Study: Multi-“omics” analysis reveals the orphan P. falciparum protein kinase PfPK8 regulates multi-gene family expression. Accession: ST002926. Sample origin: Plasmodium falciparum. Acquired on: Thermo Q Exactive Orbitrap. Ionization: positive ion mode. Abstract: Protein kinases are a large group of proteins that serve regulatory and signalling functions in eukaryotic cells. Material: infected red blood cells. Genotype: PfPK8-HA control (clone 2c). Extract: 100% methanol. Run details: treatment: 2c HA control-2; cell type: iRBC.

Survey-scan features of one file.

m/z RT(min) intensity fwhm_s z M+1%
340.225 0.16 1.9e5 14 - -
340.303 0.27 3.2e5 15 - -
453.410 0.27 1.7e5 57 - -
340.205 0.29 3.0e5 6 - -
724.569 0.29 1.4e5 24 - -
904.831 0.29 1.4e5 32 - -
100.112 0.29 1.2e5 6 - -
340.225 0.57 1.8e5 13 - -
453.290 0.73 1.3e5 7 - -
186.136 0.73 1.2e5 6 - -
374.236 0.89 1.1e5 185 - -
340.224 0.92 2.1e5 12 - -
100.112 0.92 1.3e5 17 - -
453.276 1.01 1.8e5 15 - -
340.216 1.03 3.7e5 15 2 39
340.315 1.16 1.9e5 9 - -
453.276 1.41 1.8e5 17 - -
340.315 1.41 1.8e5 14 - -
340.303 1.55 3.0e5 7 - -
340.204 1.55 2.2e5 3 - -
340.315 1.88 1.7e5 33 - -
97.065 1.88 1.5e5 87 - -
100.112 1.90 1.3e5 13 - -
331.254 1.91 5.5e5 211 - -
475.324 1.93 1.1e5 9 - -
340.225 2.03 2.5e5 18 - -
100.112 2.20 1.3e5 18 - -
340.303 2.35 2.9e5 19 - -
100.112 2.38 1.3e5 22 - -
340.315 2.64 1.4e5 22 - -
100.112 2.71 1.2e5 18 - -
453.411 2.77 1.7e5 22 - -
340.303 2.79 3.3e5 31 2 45
340.204 2.79 1.9e5 19 - -
227.199 2.82 1.1e5 20 - -
454.848 2.86 1.1e5 54 - -
130.050 2.87 2.5e5 108 - -
132.965 2.87 1.4e5 21 - -
100.112 2.96 1.2e5 13 - -
340.313 2.97 1.9e5 9 - -
453.289 2.97 1.1e5 12 - -
193.095 3.00 1.5e5 123 - -
526.373 3.18 1.5e5 26 - -
101.071 3.25 3.9e5 150 - -
270.727 3.25 2.1e5 20 - -
100.112 3.30 1.1e5 14 - -
276.728 3.32 1.1e6 212 - -
340.224 3.32 2.6e5 24 - -
343.306 3.32 2.1e5 10 - -
209.069 3.32 1.6e5 52 - -
227.677 3.32 1.6e5 15 - -
271.228 3.32 1.4e5 8 - -
227.128 3.32 1.4e5 29 - -
220.118 3.32 1.2e5 71 - -
340.327 3.32 1.1e5 25 - -
133.086 3.33 1.3e5 126 - -
340.315 3.35 1.7e5 4 - -
1053.791 3.50 1.6e5 8 - -
1016.786 3.50 1.5e5 5 1 46
85.171 3.51 2.6e5 15 - -
453.276 3.51 1.7e5 14 - -
1006.794 3.51 1.5e5 7 - -
1018.800 3.53 1.5e5 6 - -
1059.838 3.53 1.3e5 9 1 59
85.284 3.55 3.2e5 4 - -
816.699 3.55 1.6e5 8 - -
850.783 3.55 1.5e5 15 - -
598.418 3.55 1.2e5 66 - -
540.448 3.55 1.1e5 29 - -
270.315 3.57 1.7e5 53 - -
90.730 3.58 1.2e5 5 - -
782.580 3.60 2.5e5 7 - -
90.282 3.60 2.5e5 4 - -
976.757 3.60 1.7e5 11 - -
85.396 3.60 1.6e5 11 - -
88.060 3.60 1.6e5 10 - -
797.531 3.61 7.2e5 16 - -
651.533 3.61 3.4e5 16 - -
823.545 3.61 2.4e5 7 - -
587.502 3.61 2.1e5 11 - -
625.517 3.63 1.2e6 14 1 51
769.499 3.63 5.5e5 11 1 46
90.506 3.63 4.7e5 6 - -
804.570 3.63 4.0e5 11 - -
87.391 3.63 3.8e5 6 - -
736.513 3.63 3.3e5 12 - -
795.515 3.63 2.8e5 14 1 64
90.730 3.63 1.8e5 8 - -
745.500 3.64 8.7e5 11 - -
627.531 3.64 8.6e5 16 1 41
781.577 3.64 8.1e5 17 - -
88.175 3.64 7.6e5 12 - -
574.490 3.64 7.1e5 14 - -
802.560 3.64 6.8e5 10 - -
800.545 3.64 6.4e5 9 1 43
87.951 3.64 6.2e5 12 - -
597.486 3.64 6.1e5 13 - -
799.545 3.64 4.8e5 11 - -
653.548 3.64 4.1e5 14 - -
623.502 3.64 3.6e5 13 - -
